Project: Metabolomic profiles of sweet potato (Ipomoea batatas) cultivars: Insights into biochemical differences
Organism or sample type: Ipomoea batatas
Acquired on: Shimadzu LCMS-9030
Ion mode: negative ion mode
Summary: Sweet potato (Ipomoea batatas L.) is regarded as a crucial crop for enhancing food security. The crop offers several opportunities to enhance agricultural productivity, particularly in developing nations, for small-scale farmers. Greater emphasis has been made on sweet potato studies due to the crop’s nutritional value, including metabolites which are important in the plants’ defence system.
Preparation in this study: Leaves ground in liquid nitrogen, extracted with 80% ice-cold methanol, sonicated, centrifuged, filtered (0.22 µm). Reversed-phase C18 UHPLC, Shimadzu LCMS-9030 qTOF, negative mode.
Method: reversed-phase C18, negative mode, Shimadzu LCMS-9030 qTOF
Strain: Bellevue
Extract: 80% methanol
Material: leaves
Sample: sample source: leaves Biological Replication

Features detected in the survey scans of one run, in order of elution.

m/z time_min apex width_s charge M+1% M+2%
789.211 1.84 2.7e3 33 - - -
499.106 1.85 1.8e3 16 - - -
514.121 1.85 1.7e3 17 - - -
443.120 1.86 1.8e3 15 - - -
529.119 1.87 2.1e3 16 1 29 -
524.126 1.87 1.1e3 10 - - -
790.215 1.88 1.0e3 20 - - -
763.211 1.89 8.5e2 10 - - -
396.054 1.90 9.2e2 1 - - -
173.045 1.92 1.8e3 11 - - -
396.056 1.93 1.1e3 9 - - -
515.139 1.93 1.9e3 12 - - -
379.066 1.94 2.6e3 15 1 23 -
490.103 1.95 9.4e2 14 - - -
488.106 1.96 1.5e3 17 - - -
565.119 1.97 8.9e2 15 - - -
489.100 1.98 2.4e3 18 - - -
327.046 1.98 1.1e3 13 - - -
497.130 1.99 2.7e3 8 - - -
405.059 1.99 1.6e3 15 - - -
339.130 2.00 1.1e3 16 - - -
504.145 2.01 2.0e3 13 - - -
357.059 2.02 1.9e3 12 - - -
343.102 2.02 8.9e2 17 - - -
325.049 2.02 2.5e3 15 - - -
290.075 2.02 3.3e3 13 1 18 -
319.083 2.03 1.1e3 7 - - -
729.168 2.03 8.1e2 2 - - -
498.134 2.04 8.2e2 8 - - -
335.077 2.05 1.0e3 12 - - -
407.059 2.06 1.2e3 15 - - -
371.093 2.11 8.5e2 2 - - -
495.115 2.14 1.5e3 16 - - -
330.091 2.14 8.2e2 4 - - -
177.019 2.15 1.7e3 10 - - -
375.049 2.18 8.6e2 6 - - -
468.000 2.18 8.2e2 4 - - -
340.076 2.20 2.0e3 12 - - -
375.070 2.20 2.5e3 15 - - -
729.166 2.20 8.4e2 19 - - -
